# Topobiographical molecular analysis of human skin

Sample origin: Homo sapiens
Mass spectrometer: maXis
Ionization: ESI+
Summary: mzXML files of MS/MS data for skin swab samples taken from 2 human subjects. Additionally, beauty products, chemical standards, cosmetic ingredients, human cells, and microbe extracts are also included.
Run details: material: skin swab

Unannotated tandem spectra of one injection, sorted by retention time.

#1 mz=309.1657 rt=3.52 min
vs (>50%): 309.1651. s (15-50%): 123.0771. m (4-15%): 105.0656 127.1114 135.0791 155.1039 164.9938 169.1258 177.0886 187.1127 191.1373 193.1518 209.1006 223.0944 272.1551 273.1826 275.2037 307.1552.

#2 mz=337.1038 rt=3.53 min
vs (>50%): 337.1032. s (15-50%): 335.1794. m (4-15%): 139.1071 151.0800 163.0739 175.1774 184.0738 223.1467 231.7487 273.2275 277.1373 300.2158 317.1786 319.2408 335.1437. w (<4%): 131.0825 147.1119 238.1266.

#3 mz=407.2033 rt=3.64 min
vs (>50%): 407.2023. s (15-50%): 251.1242. m (4-15%): 105.0703 108.0899 124.0480 137.0565 149.0991 153.0913 191.1096 198.1404 205.0842 225.1169 327.1752 330.1126 343.6869 373.1853 405.1833 405.2199.

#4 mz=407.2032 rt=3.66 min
vs (>50%): 407.2026. s (15-50%): 107.0873 187.1100 209.1505 245.1364 251.1211 374.2019 405.2169. m (4-15%): 144.9975 163.1120 165.0943 199.1521 227.1284 247.1328 289.1517 291.1260 355.1593 373.1934.

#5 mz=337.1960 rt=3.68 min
vs (>50%): 337.1972. s (15-50%): 335.1815. m (4-15%): 129.0690. w (<4%): 115.0544 121.0986 133.1024 155.1078 165.0905 191.1051 195.1047 215.1068 225.1649 228.1010 239.0940 249.1205 298.1697 300.2227 302.1619.

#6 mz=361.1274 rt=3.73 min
vs (>50%): 163.0743. s (15-50%): 105.0325 329.1000. m (4-15%): 106.0376 107.0832 164.0758 167.0695 181.0641 280.2000 284.0593 301.1109 318.0838 327.2140 330.0985 333.1281 336.0997 359.1528 361.1232.

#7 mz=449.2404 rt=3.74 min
vs (>50%): 139.0742 143.1042 199.0989 227.1286 245.1342 251.1156 252.1212 431.2287 433.2567 447.2290. s (15-50%): 135.0407 201.1661 239.1309 261.1312 387.1769 413.2163 429.2032 429.2560.

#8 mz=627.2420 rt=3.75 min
vs (>50%): 209.0792. s (15-50%): 263.0901 297.1453 417.1496 625.3578. m (4-15%): 105.0710 121.0643 149.0573 177.0547 181.0530 191.0692 210.0836 235.1477 365.1234 385.1181 482.2975 494.9541 625.3013.

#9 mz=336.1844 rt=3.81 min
vs (>50%): 336.1839. s (15-50%): 149.0571. m (4-15%): 99.0417 115.0459 119.0400 132.0952 143.1069 151.0468 153.0816 165.0910 181.0465 181.1588 201.1222 207.1371 222.0730 223.1279 253.1027 299.1742.

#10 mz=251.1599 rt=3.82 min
vs (>50%): 251.1605. s (15-50%): 155.1058. m (4-15%): 99.0456 124.0393 145.1009 149.0911 161.0964 162.0849 186.0672 190.1683 197.0814 199.0344 207.1371 225.1411 233.1120 233.1497 235.1672 249.1430.

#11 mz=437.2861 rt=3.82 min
vs (>50%): 437.2863. s (15-50%): 435.2358 435.2655. m (4-15%): 251.1607 279.1508 367.1703 403.2524 405.2253. w (<4%): 125.0959 147.1192 227.1262 231.0774 341.0681 370.0866 379.1292 383.2632 421.2594 434.2206.

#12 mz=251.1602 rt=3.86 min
vs (>50%): 251.1609. s (15-50%): 249.1466. m (4-15%): 105.0315 121.0636 125.0931 133.1040 143.0862 149.0942 151.0735 183.0152 207.1682 209.0671 211.1044 212.0964 218.0471 229.0507 233.1513 249.1046.

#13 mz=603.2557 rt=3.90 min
vs (>50%): 365.1349. s (15-50%): 171.1147 261.1085 366.1361. m (4-15%): 119.0856 134.1044 136.0848 189.0897 191.0742 223.0845 237.1644 289.1427 364.1758 367.1390 367.1661 376.1737 387.1368 401.4442.

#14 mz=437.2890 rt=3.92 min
vs (>50%): 437.2846. s (15-50%): 435.2321 435.2688. m (4-15%): 141.0932 161.0593 161.0971 188.0957 229.0629 267.2012 289.1213 322.2210 323.1486 346.8088 367.1802 401.2210 405.1892 405.2212 434.2607.

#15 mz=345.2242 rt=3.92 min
vs (>50%): 105.0339 163.0741. s (15-50%): 164.0781 249.1841 309.2042. m (4-15%): 95.0872 106.0339 137.0944 151.1103 195.1327 209.1535 223.1316 225.1052 229.1384 279.1583 291.1928 311.2203 327.1817.

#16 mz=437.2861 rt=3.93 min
vs (>50%): 437.2860. s (15-50%): 435.2328 435.2668. m (4-15%): 105.0684 123.0823 127.0756 163.0384 209.0836 235.9931 249.1347 296.1545 304.6830 379.2104 382.2441 401.2290 419.2707 422.3557 434.2616.

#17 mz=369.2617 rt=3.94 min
vs (>50%): 367.2079. m (4-15%): 95.0523 107.0848 117.0699 133.1077 137.0597 141.0885 157.0999 177.1248 185.1099 199.1101 206.0797 249.1433 261.0943 277.2185 351.2605 367.1429 369.2579.

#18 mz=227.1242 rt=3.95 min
vs (>50%): 227.1252. s (15-50%): 109.1006 149.0576. m (4-15%): 105.0343 107.0846 129.0442 137.0940 153.0890 155.1078 165.1326 175.1117 191.1384 199.0933 207.1348 208.1400 209.1554 210.1545 225.1470.

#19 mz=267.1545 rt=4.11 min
vs (>50%): 267.1551. s (15-50%): 265.1401. m (4-15%): 133.0612 147.1119 149.0594 153.1234 154.0572 183.0960 184.1440 185.0948 207.1342 209.1190 217.0912 220.1248 222.0759 233.1582 250.1733 265.2419.

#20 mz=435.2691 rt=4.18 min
vs (>50%): 435.2692. s (15-50%): 433.2104. m (4-15%): 95.0445 127.0755 157.1048 205.1017 225.0991 247.1327 249.1109 279.1548 293.1283 317.1765 333.2012 385.1178 409.1847 417.2312 417.2702 433.2550.

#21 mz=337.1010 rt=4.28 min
vs (>50%): 337.1044. s (15-50%): 335.2155. m (4-15%): 93.0682 95.0484 135.0823 135.1183 183.0983 185.1219 190.1134 197.1278 205.0820 213.1372 228.1671 245.1854 275.1625 298.1834 299.0905 335.1808.

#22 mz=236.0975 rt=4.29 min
vs (>50%): 105.0321 163.0745 236.0976. s (15-50%): 153.0252 209.0442 227.0578 234.0817. m (4-15%): 115.0725 119.0812 123.0458 147.0371 163.1222 171.0290 172.1149 177.0885 193.0372 195.0964 219.1774.

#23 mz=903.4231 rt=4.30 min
vs (>50%): 471.1884. s (15-50%): 227.0565 245.0682 301.0939 472.1939 903.4264. m (4-15%): 145.1005 171.0784 209.1175 241.0767 245.1404 263.0804 264.0793 283.0858 302.0949 319.1042 455.2267 473.1972.

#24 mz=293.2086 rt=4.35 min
vs (>50%): 293.2086. s (15-50%): 109.1021 117.0742 123.0816 135.1146 176.1207 209.1163 223.1269 275.1969 277.2176 291.1581. m (4-15%): 95.0843 109.0673 126.9882 147.1129 191.1070 191.1394 259.2055.

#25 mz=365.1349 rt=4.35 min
vs (>50%): 365.1340. m (4-15%): 95.0503 191.1015 201.0659 243.0977 363.2080. w (<4%): 151.0687 163.1094 167.0672 173.0889 185.0948 192.1005 207.1370 213.0675 254.1157 273.1898 287.1335 309.2023.

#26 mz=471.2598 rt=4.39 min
vs (>50%): 471.2576. s (15-50%): 125.0928 227.1256 261.1065 417.2549 439.2293 453.2526. m (4-15%): 191.1042 213.1101 215.1387 233.0758 234.0773 235.0989 245.1374 375.2407 415.2833 436.2753 437.2799.

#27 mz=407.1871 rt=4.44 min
vs (>50%): 407.1888. s (15-50%): 371.2430 405.2285. m (4-15%): 101.0601 111.0802 155.1060 189.0928 217.1416 219.0975 229.1406 240.1651 260.1410 271.1644 284.2202 318.6656 372.2491 391.2078 405.1862.

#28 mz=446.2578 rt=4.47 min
vs (>50%): 321.1714. s (15-50%): 145.0659 147.0448 189.0928 227.1259 233.1186 245.1381 259.1526 409.2544 411.2404 429.2460. m (4-15%): 103.0197 213.1069 227.1661 241.1448 253.1400 322.1734 425.2616.

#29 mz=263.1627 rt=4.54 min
vs (>50%): 261.1086. s (15-50%): 193.0855 247.1287. m (4-15%): 91.0557 99.0456 113.0987 125.0976 133.1005 135.0773 147.0853 149.0594 151.1102 155.1053 184.0576 187.1127 201.1238 209.1505 252.1087.

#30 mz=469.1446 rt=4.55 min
vs (>50%): 469.1466. m (4-15%): 261.1067 433.2535 466.2484 467.2526. w (<4%): 125.0943 143.0839 155.1053 227.1652 233.1470 247.1319 263.1571 267.1266 417.2494 419.2853 433.3026 435.2664 451.2215.

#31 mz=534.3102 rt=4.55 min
vs (>50%): 409.2216 410.2243. s (15-50%): 147.0461 235.0980 261.1081 279.1221 367.1757 401.2182 534.3104. m (4-15%): 191.0707 193.1160 249.1438 277.1425 294.1292 335.1785 373.2411 516.2922 518.3245.

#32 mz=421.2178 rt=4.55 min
vs (>50%): 421.2195. s (15-50%): 211.0927 261.1084 419.2420. m (4-15%): 133.0979 166.0964 184.0793 185.0543 189.1635 201.1718 215.1448 217.1439 223.1023 233.1136 234.0973 338.6930 369.2457 385.2899.

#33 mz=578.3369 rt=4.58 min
vs (>50%): 337.1025 453.2505. s (15-50%): 147.0450 155.0657 179.1042 191.0707 193.1199 211.0872 261.1103 267.1585 365.1329 379.2144 381.1894 441.2137 442.2122 454.2577 575.3234 578.3354.

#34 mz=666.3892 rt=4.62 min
vs (>50%): 666.3904. s (15-50%): 147.0449 279.1230 499.2570 541.3004 664.4050. m (4-15%): 103.0203 185.0894 191.0721 235.0985 288.2873 321.1725 365.1310 613.3199 613.4119 663.3727 663.4047 664.3555.

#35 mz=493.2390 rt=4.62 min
vs (>50%): 493.2385. m (4-15%): 105.0704 107.0482 107.0880 125.0954 163.0790 211.1325 229.1109 261.1051 265.1447 285.2064 304.1452 377.2654 473.2959 477.3081 491.2562 491.2763 491.2916.

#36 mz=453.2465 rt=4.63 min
vs (>50%): 453.2454. s (15-50%): 227.1228 249.1423 399.2371 451.2284 451.2617. m (4-15%): 109.0985 118.0744 119.9505 145.1007 181.0892 189.1114 209.0643 233.0776 261.1109 311.1789 320.1970 433.2594.

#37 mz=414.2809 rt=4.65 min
vs (>50%): 379.2460. s (15-50%): 107.0864 209.1170 227.1260 245.1377 359.2227 361.2392 380.2446 399.2368. m (4-15%): 123.0801 143.1053 145.0992 183.1416 197.1196 209.1534 217.1586 229.1360 337.1323.

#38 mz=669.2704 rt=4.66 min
vs (>50%): 669.2731. m (4-15%): 95.0506 150.0807 155.0905 190.0559 257.1601 340.6863 353.2006 397.2090 455.2551 480.3133 491.2945 514.1701 613.9775 625.4100 653.3343 666.3641 667.3236.

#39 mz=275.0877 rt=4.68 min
vs (>50%): 275.0891. s (15-50%): 257.2503. m (4-15%): 105.0663 109.1006 146.1057 161.0971 163.1501 173.1336 174.0583 177.1600 182.0188 189.0486 206.0911 229.0478 230.0388 232.0727 246.1327 273.1224.

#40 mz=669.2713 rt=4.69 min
vs (>50%): 669.2718. m (4-15%): 107.0853 114.1032 115.0523 121.0658 137.0969 143.0861 185.1312 358.8897 369.1639 391.2090 409.9816 436.1958 509.3083 513.2598 613.3470 653.3831 667.3479.

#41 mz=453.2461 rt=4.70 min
vs (>50%): 453.2447. s (15-50%): 451.2565. m (4-15%): 130.0760 135.0846 173.0707 179.1053 227.1279 234.1244 251.0602 319.1873 348.0797 351.2056 351.6906 369.2110 387.1767 415.2494 419.2702 432.2514.

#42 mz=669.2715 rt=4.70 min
vs (>50%): 669.2731. s (15-50%): 316.2831 667.3707. m (4-15%): 107.0441 143.0832 227.1440 235.0898 243.1287 265.1802 288.2886 329.2031 365.1283 380.2407 381.1873 406.1678 453.9237 666.3321 667.3311.

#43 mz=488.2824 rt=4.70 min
vs (>50%): 227.1273 453.2490. s (15-50%): 105.0670 228.1277 245.1372 283.1506 413.2486 454.2471 471.2667. m (4-15%): 99.0823 107.0860 109.1015 116.0524 209.1128 284.1580 437.2466 455.2458 486.3033.

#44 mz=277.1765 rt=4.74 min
vs (>50%): 277.1771. m (4-15%): 112.0356 119.0833 122.0522 135.0791 147.1126 148.0756 175.0806 189.0458 192.1088 193.1546 194.1257 204.1009 205.1286 225.1261 233.1673 235.1021 257.2503.

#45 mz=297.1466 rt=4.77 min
vs (>50%): 297.1473. s (15-50%): 211.0743 237.0904 279.1363 280.1397. m (4-15%): 105.0343 165.0627 166.0748 181.0629 191.1084 194.0700 199.0732 218.0730 219.0801 231.0832 257.2484 261.1222 279.2275.

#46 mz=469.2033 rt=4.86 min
vs (>50%): 469.2033. m (4-15%): 105.0687 119.0834 147.1151 151.1079 233.0743 234.1642 261.1078 262.1129 267.1548 290.1652 295.1890 323.1819 325.1578 409.1829 433.2994 435.2746 451.2922.

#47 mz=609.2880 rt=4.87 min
vs (>50%): 609.2892. s (15-50%): 171.0992 253.1540 261.1040 607.3323. m (4-15%): 139.1095 279.1937 281.1684 289.1830 293.1617 338.2358 351.2512 401.2211 487.2444 575.2830 577.3444 594.3432 606.3509.

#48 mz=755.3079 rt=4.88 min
vs (>50%): 755.3074. s (15-50%): 184.0711 195.1167. m (4-15%): 105.0687 119.0826 129.0701 133.1002 141.0671 155.0839 168.0870 191.0896 352.1385 457.2850 515.2616 553.2595 615.2869 699.3901 753.4199.

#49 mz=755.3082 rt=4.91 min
vs (>50%): 755.3126. m (4-15%): 107.0459 117.0695 121.0643 131.0863 133.1011 141.0704 145.1022 157.1023 175.0406 195.1130 211.1420 253.1526 254.1601 455.2160 515.2205 575.2562 752.4259.

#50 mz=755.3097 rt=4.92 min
vs (>50%): 755.3068. s (15-50%): 123.0823 195.1159. m (4-15%): 131.0848 147.0756 189.1306 253.1559 379.2028 410.2555 451.7283 455.2000 480.2915 554.1016 575.2427 699.4551 723.4200 753.3981 753.4911.

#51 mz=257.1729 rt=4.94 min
vs (>50%): 163.0742. s (15-50%): 95.0841 105.0312 117.0907 123.0793 141.0891 153.1284 164.0780 211.2031. m (4-15%): 88.9228 97.0619 103.0769 123.1140 154.1018 184.0551 203.1758 223.1383 239.1244.

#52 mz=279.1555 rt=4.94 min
vs (>50%): 279.1565. s (15-50%): 105.0335 277.1749. m (4-15%): 91.0539 105.0709 107.0854 109.0965 117.0743 121.0637 137.1259 139.1102 149.0679 166.0914 195.1021 199.0345 243.1353 243.1725 261.1813.

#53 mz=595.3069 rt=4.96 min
vs (>50%): 595.3094. s (15-50%): 593.3278. m (4-15%): 107.0812 163.0689 209.0765 223.1306 235.1235 265.1364 279.1537 325.1613 333.2037 337.1057 340.1691 366.1310 519.3222 577.3679 581.3062 592.3212.

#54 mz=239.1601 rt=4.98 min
vs (>50%): 105.0324 163.0744 239.1598. s (15-50%): 164.0762. m (4-15%): 91.0539 95.0523 111.8968 113.0121 119.1029 137.1328 179.1441 188.0876 202.9267 204.0100 210.0804 220.1189 221.1134 221.1880.

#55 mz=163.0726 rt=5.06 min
vs (>50%): 105.0332 163.0749. s (15-50%): 106.0358. m (4-15%): 91.0520 100.9882 105.0720 119.0900 129.0172 131.0485 135.0385 144.9928 148.0007 161.0998.

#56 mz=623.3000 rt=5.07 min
vs (>50%): 623.3063. s (15-50%): 621.3922. m (4-15%): 101.0985 105.0734 149.0984 154.0944 157.0851 207.1115 209.0749 229.1293 233.1143 259.0905 311.1232 329.1819 365.1381 429.2358 620.3788 621.3192.

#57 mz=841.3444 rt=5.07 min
vs (>50%): 841.3477. m (4-15%): 143.0828 163.1096 169.1009 193.0911 227.1293 235.1471 236.1521 280.1776 400.2184 481.2130 482.2148 499.2619 541.2379 662.2885 760.3503 837.3848 839.5048.

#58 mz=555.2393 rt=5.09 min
vs (>50%): 555.2419. m (4-15%): 107.0853 117.0694 119.0826 131.0844 145.0998 153.0900 227.1611 245.1349 261.1008 293.2110 369.2282 399.2344 495.2184 501.3186 503.3297 537.3353 553.3033.

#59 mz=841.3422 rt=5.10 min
vs (>50%): 841.3464. m (4-15%): 119.0836 167.0826 207.1183 221.1332 236.1521 279.1735 280.1859 339.1935 421.1980 481.2193 505.2873 541.2373 635.3486 700.3463 701.3238 752.2388 779.4423.

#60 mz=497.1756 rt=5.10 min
vs (>50%): 497.1776. m (4-15%): 137.0886 145.1017 159.0773 171.1044 179.1043 253.1660 261.1068 270.1539 277.1791 293.2094 295.1912 362.2006 417.2680 427.3239 443.3165 461.2941 481.2737.
